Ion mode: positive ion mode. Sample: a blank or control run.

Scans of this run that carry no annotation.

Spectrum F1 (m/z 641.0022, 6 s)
#m/z|Abund
602.027|1.00

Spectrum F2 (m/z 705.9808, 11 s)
#m/z|Abund
84.960|0.06
582.018|0.03
602.023|0.20
622.031|0.06
644.010|1.00
645.017|0.14
646.018|0.03
705.984|0.29

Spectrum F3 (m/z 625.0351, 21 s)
#m/z|Abund
393.972|0.02
455.987|0.02
475.993|0.02
477.990|0.04
540.006|0.11
558.016|0.04
622.028|1.00
623.031|0.18

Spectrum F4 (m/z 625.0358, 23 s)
#m/z|Abund
393.971|0.02
455.988|0.02
475.994|0.02
477.990|0.04
540.006|0.12
558.016|0.04
622.029|1.00
623.031|0.18

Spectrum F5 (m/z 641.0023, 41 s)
#m/z|Abund
582.019|0.19
602.020|1.00

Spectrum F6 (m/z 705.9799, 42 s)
#m/z|Abund
602.028|0.16
644.010|1.00
645.012|0.18
685.970|0.05
705.983|0.35

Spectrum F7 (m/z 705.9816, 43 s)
#m/z|Abund
84.960|0.03
518.003|0.03
582.015|0.05
602.021|0.18
603.023|0.06
622.025|0.04
637.969|0.05
644.012|1.00
645.017|0.12
646.001|0.03
685.981|0.03
704.007|0.03
705.978|0.32

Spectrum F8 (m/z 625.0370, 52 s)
#m/z|Abund
393.972|0.02
455.988|0.02
475.993|0.02
477.990|0.04
540.006|0.12
558.016|0.04
622.029|1.00
623.032|0.18

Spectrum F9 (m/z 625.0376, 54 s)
#m/z|Abund
393.971|0.02
455.987|0.02
475.995|0.02
477.990|0.05
540.006|0.11
558.017|0.04
622.029|1.00
623.032|0.18

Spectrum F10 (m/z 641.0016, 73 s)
#m/z|Abund
540.005|0.14
602.025|1.00
603.031|0.28

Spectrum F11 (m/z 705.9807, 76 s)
#m/z|Abund
84.960|0.08
582.015|0.04
602.023|0.34
622.044|0.05
637.981|0.03
644.010|1.00
645.014|0.19
646.019|0.03
685.979|0.05
705.983|0.24

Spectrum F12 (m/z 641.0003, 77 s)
#m/z|Abund
602.021|1.00

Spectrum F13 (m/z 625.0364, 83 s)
#m/z|Abund
393.971|0.02
455.988|0.02
475.994|0.02
477.990|0.04
540.007|0.11
558.017|0.04
622.029|1.00
623.032|0.18

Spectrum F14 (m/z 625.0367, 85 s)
#m/z|Abund
393.972|0.02
475.994|0.03
477.990|0.04
540.007|0.12
558.017|0.04
622.029|1.00
623.032|0.18

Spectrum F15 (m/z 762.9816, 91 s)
#m/z|Abund
140.069|1.00
141.074|0.05
540.007|0.10
602.022|0.23
644.005|0.07
677.956|0.26
679.976|0.07
695.978|0.33
705.989|0.09
721.956|0.31
739.964|0.24

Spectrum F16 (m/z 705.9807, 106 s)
#m/z|Abund
582.021|0.04
599.979|0.03
602.022|0.27
622.029|0.04
644.011|1.00
645.015|0.19
685.963|0.05
705.980|0.37

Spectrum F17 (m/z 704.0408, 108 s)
#m/z|Abund
582.015|0.07
602.026|0.19
644.010|1.00
645.014|0.15
646.012|0.08

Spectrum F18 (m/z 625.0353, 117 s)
#m/z|Abund
393.971|0.02
455.987|0.02
475.995|0.02
477.990|0.04
540.006|0.11
558.017|0.04
622.029|1.00
623.032|0.19

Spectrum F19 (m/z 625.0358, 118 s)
#m/z|Abund
393.972|0.02
455.987|0.02
475.994|0.03
477.989|0.04
540.007|0.12
558.017|0.04
622.029|1.00
623.031|0.19

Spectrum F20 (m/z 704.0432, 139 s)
#m/z|Abund
602.018|0.11
644.010|1.00
645.009|0.13
685.983|0.05

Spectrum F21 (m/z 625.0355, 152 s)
#m/z|Abund
393.971|0.02
475.994|0.03
477.990|0.04
540.006|0.11
558.017|0.03
622.029|1.00
623.032|0.18

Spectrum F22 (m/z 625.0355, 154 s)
#m/z|Abund
393.972|0.02
455.988|0.02
475.992|0.02
477.989|0.04
540.007|0.12
558.017|0.04
622.029|1.00
623.031|0.18

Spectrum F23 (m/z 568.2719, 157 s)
#m/z|Abund
70.066|0.39
129.102|0.48
134.044|0.34
169.131|0.38
183.150|0.49
231.061|0.24
249.074|0.57
326.171|1.00
327.181|0.31
352.087|0.30
439.258|0.36
488.253|0.29

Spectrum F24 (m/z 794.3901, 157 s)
#m/z|Abund
70.066|0.11
129.103|0.10
169.099|0.15
169.133|0.12
183.150|0.54
211.144|0.52
324.230|0.08
325.189|0.08
326.172|0.72
327.174|0.18
383.138|0.07
405.143|0.50
407.145|0.07
426.240|0.07
439.254|0.47
440.251|0.07
478.227|0.10
549.264|0.12
575.279|0.11
593.332|0.09
616.347|0.08
727.388|0.08
728.376|0.10
737.845|0.11
738.351|0.21
738.854|0.09
745.392|0.08
794.388|1.00

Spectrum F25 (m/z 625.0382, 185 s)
#m/z|Abund
393.971|0.02
455.987|0.02
475.994|0.03
477.990|0.04
540.006|0.12
558.016|0.04
622.028|1.00
623.031|0.18

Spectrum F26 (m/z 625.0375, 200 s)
#m/z|Abund
393.970|0.02
475.996|0.02
477.990|0.05
540.006|0.12
558.018|0.04
622.029|1.00
623.031|0.18

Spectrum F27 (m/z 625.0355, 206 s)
#m/z|Abund
393.971|0.02
475.995|0.02
477.990|0.04
540.005|0.11
558.016|0.03
622.028|1.00
623.031|0.19

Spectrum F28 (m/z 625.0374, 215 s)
#m/z|Abund
393.972|0.02
475.993|0.02
477.990|0.04
540.005|0.11
558.017|0.04
622.028|1.00
623.031|0.18

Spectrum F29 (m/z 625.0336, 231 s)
#m/z|Abund
393.971|0.02
455.988|0.02
475.994|0.03
477.989|0.05
540.006|0.11
558.017|0.04
622.029|1.00
623.032|0.18

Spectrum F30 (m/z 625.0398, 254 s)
#m/z|Abund
393.972|0.02
475.994|0.03
477.990|0.04
540.006|0.11
558.017|0.03
622.029|1.00
623.032|0.19
